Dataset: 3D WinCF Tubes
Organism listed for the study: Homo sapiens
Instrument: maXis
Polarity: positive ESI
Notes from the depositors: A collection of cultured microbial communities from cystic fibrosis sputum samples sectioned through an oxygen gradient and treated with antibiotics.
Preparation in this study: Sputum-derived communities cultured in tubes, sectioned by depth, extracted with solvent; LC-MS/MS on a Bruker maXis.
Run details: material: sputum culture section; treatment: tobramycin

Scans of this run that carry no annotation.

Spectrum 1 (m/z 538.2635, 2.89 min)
132.0622:405 155.0804:606 156.0823:187 171.0776:225 229.1164:999
230.1222:355 286.1349:381 302.9603:185 308.1357:239 365.1761:179
381.2122:175 382.1833:249 410.1763:291 430.7273:152

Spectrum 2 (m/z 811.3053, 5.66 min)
93.0661:111 131.1195:128 134.9994:147 159.0874:109 184.0686:97
265.1449:107 425.1332:999 425.1991:93 425.2092:152 426.1420:242
427.1269:229 429.0613:93 483.0585:100 729.7787:102

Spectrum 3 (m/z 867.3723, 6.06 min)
437.1920:51 438.2015:32 439.2112:20 453.1674:999 453.2414:36
454.1703:248 455.1674:114

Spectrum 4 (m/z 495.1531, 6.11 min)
99.0749:118 147.0245:102 161.0093:100 166.1604:140 184.0395:116
184.0719:96 185.0079:111 202.1050:104 223.0779:106 302.3727:93
378.2609:106 386.2634:100 437.1924:999 438.1969:266

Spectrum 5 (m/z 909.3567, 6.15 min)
215.1358:66 259.0594:70 437.1932:999 438.1962:266 439.1956:174
453.1655:126 491.1273:98 492.1419:140 493.1257:65 495.9100:72
496.1555:140 497.1543:99 497.2372:95 499.1578:94

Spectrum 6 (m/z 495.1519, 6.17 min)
147.1159:107 164.9298:109 169.1433:112 184.0694:328 229.1274:103
235.2583:101 253.0380:110 293.1655:98 303.1782:109 327.2188:107
404.0759:100 437.0583:103 437.1922:999 438.1986:168

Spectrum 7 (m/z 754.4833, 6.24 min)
118.9139:99 134.9973:97 184.0716:272 209.0736:90 261.0824:95
436.0741:114 437.1931:999 438.1944:236 439.2055:109 475.2183:102
477.3962:110 500.3336:90 554.0287:105 702.3592:100

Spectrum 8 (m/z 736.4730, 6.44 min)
110.0772:74 184.0751:302 225.0057:74 316.8985:85 322.2646:73
377.3021:68 387.1854:74 398.6756:72 431.3629:67 437.1935:999
437.2712:70 438.1973:235 439.1944:79 652.9478:74

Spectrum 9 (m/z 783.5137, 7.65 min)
113.0694:173 146.9812:176 184.0016:254 184.0724:999 184.1014:192
445.2463:208 470.8647:176 509.0646:165 600.0386:219 605.5439:160
666.4886:233 723.4869:281 725.5547:171 726.5659:257

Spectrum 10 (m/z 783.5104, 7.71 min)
63.9702:177 107.0838:145 146.9759:209 184.0705:999 243.2058:129
266.8438:131 344.9133:126 350.1161:126 416.1969:129 533.6359:131
591.5255:198 641.3511:135 666.4841:217 725.5637:183

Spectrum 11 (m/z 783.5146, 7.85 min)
112.0465:156 146.9820:172 173.1117:142 184.0715:999 185.0815:144
260.9475:144 270.3203:163 295.0679:137 443.8923:158 542.5101:335
543.4914:286 666.4892:163 724.4999:211 725.5558:402

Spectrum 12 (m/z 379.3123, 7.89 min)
95.0541:121 109.1013:112 112.0487:133 182.0833:95 196.1080:91
198.0307:86 198.9690:98 212.1550:105 232.0680:91 266.2831:97
277.1848:77 344.7149:102 377.3026:135 379.3108:999

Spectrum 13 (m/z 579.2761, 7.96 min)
107.0841:156 109.0079:121 120.9605:146 155.0074:140 184.0611:156
187.0234:131 305.9297:133 319.3348:123 395.3502:216 484.8137:113
561.2825:119 561.3529:115 562.2670:144 579.2766:999

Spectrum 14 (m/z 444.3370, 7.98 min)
105.0838:209 139.0933:239 143.0695:231 184.0720:239 213.0943:252
222.8851:218 233.1081:205 264.2629:252 277.0891:226 293.1866:192
362.3636:278 436.8600:239 442.7255:196 444.3358:999

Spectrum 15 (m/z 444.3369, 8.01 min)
88.0424:428 105.0675:484 112.0846:634 144.0795:420 169.0895:603
176.0645:428 184.0694:404 195.0406:420 215.1889:412 223.0929:436
226.9486:412 282.0650:523 371.1808:587 444.3345:999

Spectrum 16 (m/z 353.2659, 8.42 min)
77.0347:137 81.0518:132 81.0679:148 82.0608:163 86.0937:161
96.0781:318 97.0842:139 101.0193:141 124.9983:386 184.0719:999
185.0752:163 185.1330:139 264.2661:443 265.2698:218

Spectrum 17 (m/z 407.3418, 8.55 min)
95.0832:61 98.9799:61 175.1450:57 182.0820:199 184.0739:57
202.1107:61 213.1145:71 253.1081:56 262.2566:57 264.2730:56
286.7852:56 312.9937:59 320.1986:68 407.3402:999

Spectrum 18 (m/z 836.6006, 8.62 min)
124.9970:120 138.0473:152 146.9812:124 165.9171:111 178.0297:114
184.0729:999 249.8988:122 282.2852:120 725.5582:135 747.4782:157
747.5507:126 753.5031:116 782.5477:156 834.5920:129

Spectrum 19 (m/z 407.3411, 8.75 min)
93.0683:95 104.1038:93 120.0135:74 125.0036:104 167.0097:98
171.0675:87 175.9562:121 184.0663:107 195.0869:151 209.0768:79
215.0955:106 264.2646:143 287.2096:91 407.3412:999

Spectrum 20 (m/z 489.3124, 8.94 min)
120.0789:106 185.0550:102 185.1138:88 251.0430:216 280.9308:100
307.1375:116 313.2786:82 337.9829:82 419.2313:106 435.1993:100
447.2121:87 487.3206:83 487.3626:111 489.3114:999

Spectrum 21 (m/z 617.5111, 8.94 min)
149.1315:108 150.0603:141 154.0658:141 183.1399:122 195.1460:122
274.7281:129 306.9807:122 414.3630:114 420.2798:104 579.5243:120
612.8160:124 615.4171:104 615.5798:151 617.5134:999

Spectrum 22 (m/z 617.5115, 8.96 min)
103.0536:122 124.0783:133 184.0732:228 212.2329:119 229.1154:112
239.0790:104 301.2061:131 337.2811:107 340.2930:104 353.1063:116
468.9685:107 502.3545:116 615.5717:160 617.5088:999

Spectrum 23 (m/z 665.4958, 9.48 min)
264.2667:75 265.2703:84 283.2627:79 300.2019:74 311.1811:74
353.2236:133 409.2457:137 468.3917:107 495.2666:157 496.2625:97
521.5061:104 552.3236:81 608.3882:105 665.4978:999

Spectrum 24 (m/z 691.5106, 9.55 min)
96.9181:151 121.1050:182 146.0909:162 184.0718:716 252.2677:162
282.2787:251 339.2928:175 397.2391:149 409.2603:160 520.5148:175
577.5147:149 591.5278:229 689.5139:160 691.5078:999

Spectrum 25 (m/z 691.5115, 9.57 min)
117.0916:114 124.9948:196 145.0452:110 184.0706:241 255.2730:108
323.1975:108 353.2277:198 354.2398:108 373.0944:129 489.4957:110
550.4937:144 675.5220:131 689.4872:177 691.5124:999

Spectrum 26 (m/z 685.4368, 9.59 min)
95.0852:159 117.0849:162 125.0923:146 184.0745:241 218.1056:155
239.2143:143 269.1711:157 337.2774:178 339.2901:416 340.2851:162
397.3748:155 496.2666:171 618.5433:234 685.4317:999

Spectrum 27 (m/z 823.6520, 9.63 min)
133.0890:135 146.9834:122 172.1162:122 184.0728:384 305.9822:122
419.4269:149 423.3191:999 424.3261:406 425.3205:149 441.3304:179
535.4601:122 605.6060:119 639.4913:239 641.4985:150

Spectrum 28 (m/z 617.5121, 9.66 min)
89.0581:88 132.1006:85 184.0719:88 194.9932:86 227.1311:83
232.0771:85 313.2738:164 361.2441:91 369.2450:110 608.9197:85
615.4442:110 615.4968:136 615.5792:149 617.5118:999

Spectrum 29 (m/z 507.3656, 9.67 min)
81.0679:185 86.0935:175 101.0655:151 111.0472:227 133.0849:188
177.1659:167 195.0973:232 196.1024:183 314.2745:141 400.3250:146
463.3452:170 504.3755:159 505.4053:177 507.3675:999

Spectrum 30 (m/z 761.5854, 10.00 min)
101.0685:59 162.9011:38 177.0907:67 184.0717:999 184.1171:58
185.0770:131 282.2742:46 415.2281:38 577.5297:46 603.5278:57
619.5549:60 623.5027:98 624.4996:60 682.4706:36

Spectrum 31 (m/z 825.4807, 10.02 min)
121.1178:142 164.0044:130 175.1341:166 184.0723:999 196.1021:140
250.9143:132 305.9787:656 307.9831:162 370.8581:142 481.3872:123
525.3753:125 697.4933:168 763.4949:125 825.4813:278

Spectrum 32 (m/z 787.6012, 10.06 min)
51.0167:50 131.0330:47 184.0720:999 185.0732:68 186.0764:56
265.2622:49 276.0244:51 281.9879:50 352.2854:47 605.5525:136
643.5266:58 667.4844:115 725.5563:82 726.5596:117

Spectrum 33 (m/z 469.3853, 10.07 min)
175.0923:125 184.8873:103 205.1374:120 241.0814:93 266.2856:113
295.1537:157 343.2218:108 344.2722:113 355.3441:125 369.3596:113
383.3095:174 466.4369:230 467.3303:115 469.3861:999

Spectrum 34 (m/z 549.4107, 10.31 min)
85.0664:166 101.0677:192 207.0947:177 264.2623:336 294.3066:166
295.2873:169 295.3169:164 296.2568:179 413.2175:166 418.3329:164
433.3252:246 533.5213:179 547.4225:195 549.4123:999

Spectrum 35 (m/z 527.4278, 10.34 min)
128.0916:227 190.0173:180 193.0905:147 195.1317:215 201.1365:212
204.1758:159 221.1517:165 284.3089:168 341.3023:174 351.1849:150
524.5965:168 525.2946:209 525.4300:168 527.4286:999

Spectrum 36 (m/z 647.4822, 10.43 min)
105.0306:156 175.0999:131 219.0990:170 307.1823:135 313.2746:172
314.3063:160 342.7905:165 355.2723:137 405.2276:154 591.4906:133
644.5293:211 645.4651:367 645.5190:222 647.4805:999

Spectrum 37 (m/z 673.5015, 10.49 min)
89.0564:151 111.1145:125 119.0819:229 121.1007:144 153.0905:168
193.0884:136 233.1751:191 245.1267:144 264.2406:127 311.2908:129
327.2991:125 377.2686:131 577.5179:123 673.5003:999

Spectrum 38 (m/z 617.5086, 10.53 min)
163.0868:160 254.0575:148 264.2722:183 272.2424:206 307.1824:183
308.2879:174 313.2826:212 340.2925:148 471.9912:148 541.0143:151
557.5016:163 558.5253:160 614.6352:183 615.5786:999

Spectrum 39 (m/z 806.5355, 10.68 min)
115.0757:192 145.0878:277 146.9778:240 184.0721:307 203.1220:252
214.0844:185 215.1619:190 233.1814:182 429.1357:180 449.8169:180
738.5470:999 739.5537:407 761.5253:190 804.5619:320

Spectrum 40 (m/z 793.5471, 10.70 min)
188.0793:143 312.1388:129 388.4690:164 494.4057:129 540.4033:181
615.9876:129 651.5251:133 655.5504:129 667.4860:223 725.5550:289
735.4395:133 738.5482:999 739.5422:173 790.6108:135

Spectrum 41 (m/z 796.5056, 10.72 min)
149.0829:231 184.0771:231 185.0764:170 264.1462:167 285.2183:149
363.2984:159 591.9778:151 615.5068:157 666.4870:329 726.5619:159
738.5502:999 739.5529:583 741.5523:159 794.5368:198

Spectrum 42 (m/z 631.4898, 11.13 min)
124.0872:94 133.0825:107 208.0374:96 220.1716:110 239.1806:94
255.1138:99 278.9183:113 319.2365:157 374.2119:98 602.6956:99
628.3995:126 629.4753:208 629.5339:93 631.4893:999

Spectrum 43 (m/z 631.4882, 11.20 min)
89.0579:77 177.1310:69 244.2113:65 271.2358:69 313.2754:78
316.7919:68 320.2261:106 334.3080:70 457.3569:68 480.0008:66
570.4592:73 629.4720:999 629.5628:82 631.4882:574

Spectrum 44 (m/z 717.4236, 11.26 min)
137.0933:131 151.1134:93 155.0085:85 184.0718:142 265.2488:80
363.1768:84 442.2157:99 497.2779:999 498.2824:438 499.2980:145
538.2925:107 575.4978:148 588.5169:131 717.4247:291

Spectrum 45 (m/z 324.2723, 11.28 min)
99.0098:60 100.0186:170 112.0217:155 113.0276:85 114.0146:64
126.0373:92 156.0614:69 187.2305:98 214.0999:81 251.9051:89
265.1463:64 279.8063:69 282.3192:60 324.2721:999

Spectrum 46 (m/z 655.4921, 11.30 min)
91.0543:65 111.0371:76 135.1180:55 144.0798:84 159.1160:82
253.2290:57 264.1537:68 521.3214:58 535.1786:58 588.5355:104
589.4833:66 589.5440:70 612.9901:70 655.4939:999

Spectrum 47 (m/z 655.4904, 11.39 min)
117.0893:116 123.0399:112 166.1090:114 204.1251:120 231.2209:110
240.1409:124 277.2578:126 305.2452:124 323.3116:128 325.2948:130
341.3004:149 342.3201:118 373.2322:226 655.4882:999

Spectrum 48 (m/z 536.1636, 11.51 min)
147.0630:366 149.0421:255 167.0550:255 239.0920:176 262.2522:368
281.0504:437 282.2753:411 283.0537:174 283.2765:138 299.0599:999
300.0601:350 301.0580:365 344.9749:214 415.0284:306

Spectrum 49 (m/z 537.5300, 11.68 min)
97.0607:198 118.0461:250 219.0165:208 233.8334:204 262.2542:386
281.2956:253 282.2764:999 283.2816:441 299.0656:285 299.3017:357
300.0674:195 310.3224:227 311.2957:263 312.2900:243

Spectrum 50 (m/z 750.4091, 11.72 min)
101.0678:110 109.0996:104 144.0705:99 164.0128:101 184.0724:126
189.0740:113 224.1606:99 226.9479:117 709.3810:999 710.3838:214
711.3848:435 712.3869:137 746.5366:94 747.6028:97

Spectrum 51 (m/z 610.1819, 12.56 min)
149.0438:339 221.0823:264 239.0916:538 266.9973:417 282.3129:308
283.3159:239 285.0113:524 286.0128:391 299.0600:730 301.0573:267
355.0677:999 356.0707:463 357.0672:372 418.9973:302

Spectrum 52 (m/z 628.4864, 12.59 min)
133.1075:85 211.0874:74 214.2241:80 218.9135:67 245.2321:87
313.2722:97 355.2771:121 451.4079:70 558.9992:68 560.4990:999
561.5031:429 561.6437:78 562.5061:102 593.5136:67

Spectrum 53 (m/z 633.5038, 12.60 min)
81.9185:126 149.1312:141 159.9639:150 218.7488:132 226.9479:124
265.2778:122 321.3479:122 359.8467:126 503.2678:141 561.5165:130
617.5159:150 631.3875:209 631.5822:130 633.5034:999

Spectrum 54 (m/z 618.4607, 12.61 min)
110.1003:122 167.0585:133 183.0754:160 285.0642:166 329.3193:127
342.0297:135 405.0003:173 413.2713:142 490.3050:133 560.5032:999
560.5750:253 561.5091:193 562.5137:164 616.5750:164

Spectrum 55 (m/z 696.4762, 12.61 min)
123.8351:73 216.1785:62 296.2648:71 403.9648:61 510.5600:69
559.3344:66 560.5006:999 560.6046:83 561.5054:274 562.5036:140
563.5218:65 596.4755:67 639.4914:62 694.6225:133

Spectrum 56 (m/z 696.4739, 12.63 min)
158.0212:53 237.1860:59 261.1657:57 309.2796:70 312.2899:59
343.2910:64 369.3473:77 560.4999:999 561.5029:505 561.5845:80
562.5025:89 640.5061:59 693.4310:58 694.6270:160

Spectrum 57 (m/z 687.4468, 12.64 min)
285.2548:117 308.8777:109 356.0743:123 422.3312:113 500.5111:117
513.3428:107 549.4523:121 560.4195:115 560.5012:999 561.5048:403
587.3718:121 621.5359:123 626.5465:115 685.5306:215

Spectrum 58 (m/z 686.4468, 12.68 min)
95.0870:115 133.1053:104 150.1015:97 153.1146:96 161.1277:107
399.2514:99 437.3370:118 483.2167:94 560.5009:999 560.6725:93
561.5043:485 562.4980:193 647.3823:99 684.5905:99

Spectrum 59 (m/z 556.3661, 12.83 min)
59.0458:844 131.0898:802 133.0856:999 150.9743:943 151.0989:788
205.1110:985 283.1698:915 310.9209:900 327.2421:844 328.2113:816
408.8844:872 466.4093:788 489.9860:872 554.4218:844

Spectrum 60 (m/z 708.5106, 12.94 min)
184.0689:113 439.1987:195 495.2654:448 496.2685:224 551.3280:772
551.4131:84 552.3348:126 553.3298:146 607.3911:999 608.3916:553
609.3924:185 663.4550:778 664.4572:400 665.4587:131
